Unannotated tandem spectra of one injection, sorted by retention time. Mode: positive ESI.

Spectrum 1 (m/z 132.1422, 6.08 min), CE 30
**Strong** 86.0969
**Weak** 69.0706, 87.1002

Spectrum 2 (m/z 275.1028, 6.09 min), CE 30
**Strong** 123.0791
**Weak** 88.0398, 124.0824, 132.0113, 136.0616, 137.0650, 138.0683, 139.0716, 144.1017, 154.0431, 158.0744, 159.0914, 188.0307, 202.0859, 229.1001

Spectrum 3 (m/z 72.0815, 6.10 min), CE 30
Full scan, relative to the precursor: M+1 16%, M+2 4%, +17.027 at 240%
**Strong** 55.0551, 57.0581, 72.0815
**Weak** 53.0395, 56.0504, 56.0584, 70.0658

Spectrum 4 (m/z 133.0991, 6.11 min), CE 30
**Strong** 86.0969
**Weak** 69.0706, 87.1003, 88.1036

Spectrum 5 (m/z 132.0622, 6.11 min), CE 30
**Strong** 86.0969
**Weak** 69.0706, 87.1003

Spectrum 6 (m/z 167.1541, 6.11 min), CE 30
**Strong** 120.0808, 167.1541
**Weak** 74.0243, 102.0285, 120.1114, 121.0841, 131.0491

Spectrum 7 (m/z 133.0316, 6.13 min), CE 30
**Strong** 86.0969
**Weak** 69.0706, 87.1003, 88.1036

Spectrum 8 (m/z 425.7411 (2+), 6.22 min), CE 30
**Strong** 70.0658, 86.0969, 116.0707, 131.1178
**Weak** 72.0815, 84.0813, 87.1002, 101.0712, 110.0713, 118.0864, 129.1022, 132.1017, 145.0784, 150.0583, 156.0764, 166.0609, 182.0832, 208.0966, 213.1230, 225.1226, 235.1183, 242.1494, 244.1291, 251.1497, 253.1290, 294.1823, 302.6634, 339.2031, 360.6875, 466.2760, 494.2719, 512.2827, 577.3069, 605.3033, 609.3336, 720.3674

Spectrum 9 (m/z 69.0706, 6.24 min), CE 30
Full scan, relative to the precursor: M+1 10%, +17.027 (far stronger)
**Strong** 53.0031, 69.0706
**Weak** 53.0394, 54.0065, 54.0109, 55.0188, 65.0394, 67.0424, 67.0550

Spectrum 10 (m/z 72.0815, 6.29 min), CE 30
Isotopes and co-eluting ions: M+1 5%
**Strong** 55.0551, 57.0581, 72.0814
**Weak** 53.0395, 56.0503, 56.0584, 70.0658

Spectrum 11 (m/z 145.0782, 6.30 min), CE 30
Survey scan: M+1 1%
**Strong** 145.0783
**Weak** 72.0814, 74.0243, 87.0445, 99.0920, 100.0219, 100.0856, 102.0553, 116.0803, 128.0720

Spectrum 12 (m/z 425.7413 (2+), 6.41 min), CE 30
**Strong** 70.0658, 86.0969, 116.0707, 131.1178
**Weak** 72.0814, 84.0813, 87.1003, 110.0714, 117.0740, 118.0863, 129.1021, 132.0113, 146.0633, 150.0581, 156.0765, 166.0609, 182.0812, 208.0966, 213.1228, 217.1082, 225.1232, 235.1185, 242.1494, 244.1288, 251.1499, 253.1291, 267.0822, 294.1823, 339.2039, 360.6850, 427.2490, 450.2324, 466.2757, 494.2716, 605.3029, 609.3340

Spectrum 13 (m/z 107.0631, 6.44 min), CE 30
**Strong** 56.0503, 58.0570, 59.0604, 61.0114, 62.0148, 63.0072
**Weak** 57.0537, 58.9958, 60.0453, 60.0727, 63.0181, 64.0106, 76.0133, 76.0310, 79.0548, 88.0583, 105.0476, 105.0652, 105.0927

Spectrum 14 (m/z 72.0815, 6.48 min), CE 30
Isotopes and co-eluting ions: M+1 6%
**Strong** 55.0551, 57.0581, 72.0814
**Weak** 53.0395, 56.0503, 56.0584, 70.0658

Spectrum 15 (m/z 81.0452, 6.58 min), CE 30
**Strong** 54.0347, 81.0453
**Weak** 52.0191, 55.0187, 55.0380

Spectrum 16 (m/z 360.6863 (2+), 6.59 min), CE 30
**Strong** 70.0658, 86.0969, 110.0715, 116.0707
**Weak** 70.0295, 72.0815, 84.0449, 84.0813, 117.0740, 129.1022, 130.0498, 146.0268, 147.0762, 156.0808, 157.0840, 170.0598, 171.0761, 187.1439, 188.0739, 215.1389, 226.1181, 229.0973, 230.1004, 238.0529, 244.0925, 249.1078, 251.1497, 286.1263, 289.1577, 317.2004, 355.1603, 362.2202, 440.2493, 450.2338, 468.2448, 577.3082

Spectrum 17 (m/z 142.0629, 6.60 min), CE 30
**Strong** 123.0553
**Weak** 81.0453, 95.0608, 124.0586

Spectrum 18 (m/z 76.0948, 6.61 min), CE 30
**Strong** 59.0685, 74.0971, 76.0948
**Weak** 57.0528, 57.0618, 58.0651, 60.0682, 74.0882

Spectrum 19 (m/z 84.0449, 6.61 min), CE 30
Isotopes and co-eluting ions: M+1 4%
**Strong** 56.0503, 84.0449
**Weak** 55.0187, 55.0380, 57.0447, 57.0537, 82.0293, 82.0486

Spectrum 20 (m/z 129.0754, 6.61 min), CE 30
**Strong** 84.0449
**Weak** 84.0813

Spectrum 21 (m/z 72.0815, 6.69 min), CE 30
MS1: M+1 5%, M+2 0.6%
**Strong** 55.0551, 72.0815
**Weak** 53.0395, 56.0503, 56.0584, 57.0582

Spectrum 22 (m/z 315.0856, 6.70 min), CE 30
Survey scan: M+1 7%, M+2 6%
**Strong** 192.0598, 194.0664, 241.0306
**Weak** 73.0565, 74.0065, 75.0632, 88.0398, 120.0114, 120.9954, 122.0271, 144.0838, 151.9833, 153.9989, 161.1050, 177.9988, 192.0690, 193.0632, 195.0253, 195.0697, 195.0789, 196.0820, 242.0343

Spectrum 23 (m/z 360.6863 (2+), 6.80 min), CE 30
**Strong** 70.0658, 86.0969, 116.0707, 118.0863, 187.0897, 317.2000
**Weak** 70.0294, 72.0815, 84.0449, 84.0813, 100.0761, 102.0553, 110.0715, 120.0389, 122.0998, 129.1022, 130.0862, 141.1020, 146.0269, 156.0764, 158.0964, 171.0762, 187.1439, 201.1229, 211.1075, 212.1109, 215.1385, 217.0637, 219.0794, 240.9654, 251.1499, 289.1572, 318.2031, 450.2337, 468.2436, 577.3072

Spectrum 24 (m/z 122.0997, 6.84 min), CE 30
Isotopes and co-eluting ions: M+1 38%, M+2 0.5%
**Strong** 76.0948
**Weak** 59.0685, 74.0882, 75.0915

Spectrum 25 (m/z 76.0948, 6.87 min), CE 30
**Strong** 59.0685, 76.0948
**Weak** 57.0528, 57.0618, 58.0651, 60.0682, 74.0881

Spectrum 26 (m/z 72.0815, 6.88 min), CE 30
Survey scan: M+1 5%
**Strong** 55.0551, 57.0582, 72.0815
**Weak** 53.0395, 56.0503, 56.0584

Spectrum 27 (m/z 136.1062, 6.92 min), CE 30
**Strong** 89.0980, 136.1063
**Weak** 88.0947, 90.1103

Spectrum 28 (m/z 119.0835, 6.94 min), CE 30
**Strong** 72.0815
**Weak** 55.0551, 73.0848, 74.0881

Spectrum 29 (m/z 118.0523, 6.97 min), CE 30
**Strong** 72.0814
**Weak** 55.0551, 73.0848

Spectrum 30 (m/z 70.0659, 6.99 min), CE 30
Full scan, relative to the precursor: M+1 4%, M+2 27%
**Strong** 70.0658
**Weak** 53.0395, 55.0551, 56.0503, 57.0581, 68.0502

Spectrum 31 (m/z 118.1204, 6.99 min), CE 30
**Strong** 72.0815
**Weak** 55.0551, 73.0848

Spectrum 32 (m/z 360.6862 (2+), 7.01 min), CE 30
**Strong** 70.0658, 84.0813, 110.0714, 116.0707, 118.0864, 129.1022, 317.2000
**Weak** 70.0295, 72.0815, 84.0449, 86.0969, 102.0552, 117.0741, 130.0863, 147.1126, 156.0767, 166.0608, 171.0762, 187.0896, 187.1440, 201.1231, 209.0553, 211.1073, 219.0793, 227.0660, 251.1499, 262.1394, 289.1577, 318.2032, 355.1610, 362.2397, 440.2492, 447.1977, 450.2336, 468.2444, 577.3081

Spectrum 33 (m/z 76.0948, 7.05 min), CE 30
**Strong** 59.0685, 76.0948
**Weak** 57.0528, 57.0618, 58.0651, 60.0682, 74.0881

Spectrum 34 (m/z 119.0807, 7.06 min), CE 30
**Strong** 72.0815
**Weak** 55.0551, 73.0848, 74.0881

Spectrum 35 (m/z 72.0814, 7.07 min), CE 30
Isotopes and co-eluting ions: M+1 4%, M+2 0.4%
**Strong** 55.0551, 57.0581, 72.0815
**Weak** 53.0395, 56.0503, 56.0584, 70.0658

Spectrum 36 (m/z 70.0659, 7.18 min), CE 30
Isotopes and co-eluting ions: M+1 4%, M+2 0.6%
**Strong** 70.0658
**Weak** 68.0502

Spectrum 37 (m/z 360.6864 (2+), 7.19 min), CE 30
**Strong** 70.0658, 110.0714, 116.0707, 129.1022, 317.1999
**Weak** 70.0294, 72.0815, 84.0449, 84.0813, 86.0969, 100.0760, 102.0553, 117.0740, 118.0864, 146.0268, 156.0766, 187.0897, 187.1438, 201.1228, 211.1074, 242.1856, 251.1498, 289.1574, 318.2032, 323.1620, 337.1497, 341.1727, 355.1602, 362.2395, 440.2495, 447.1975, 450.2333, 468.2440, 492.2186, 577.3076, 605.3034

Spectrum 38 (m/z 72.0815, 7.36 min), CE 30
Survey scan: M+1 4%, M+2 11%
**Strong** 55.0551, 57.0581, 70.0658, 72.0814
**Weak** 53.0394, 56.0503, 56.0584

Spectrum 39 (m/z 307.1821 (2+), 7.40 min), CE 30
**Strong** 156.0763, 227.1022, 287.1231, 288.1268, 305.1337, 330.1916
**Weak** 70.0658, 72.0815, 86.0709, 86.0969, 110.0715, 116.0707, 128.0706, 130.0498, 132.0112, 146.0269, 150.0583, 151.1253, 160.0424, 174.0581, 191.0812, 192.0846, 209.0917, 210.0950, 228.1057, 233.0917, 234.0954, 241.1752, 251.1021, 252.1056, 269.1126, 270.1160, 270.1733, 271.1495, 288.1836, 289.1591

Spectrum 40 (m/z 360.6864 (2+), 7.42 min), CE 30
**Strong** 70.0659, 84.0813, 86.0970, 110.0715, 116.0708, 129.1022, 187.0898, 187.1439, 317.2000
**Weak** 70.0295, 72.0815, 84.0449, 102.0552, 118.0865, 122.0272, 146.0270, 148.0605, 156.0766, 157.1059, 191.1112, 201.1228, 204.1146, 211.1074, 212.1113, 215.1387, 231.0761, 231.0969, 251.1495, 289.1581, 294.1645, 315.1337, 318.2037, 323.1627, 341.1733, 468.2457, 577.3085

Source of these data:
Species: Mus musculus gut microbiota
Instrument: Thermo Q Exactive Orbitrap
Study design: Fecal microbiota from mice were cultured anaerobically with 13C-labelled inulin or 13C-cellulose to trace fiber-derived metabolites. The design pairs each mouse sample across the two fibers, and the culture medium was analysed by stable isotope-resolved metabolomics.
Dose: 4 g/L
Material: culture medium of fecal microbiota
Treatment: 13C-inulin
Method: HILIC positive mode
Time: 24 h
Title: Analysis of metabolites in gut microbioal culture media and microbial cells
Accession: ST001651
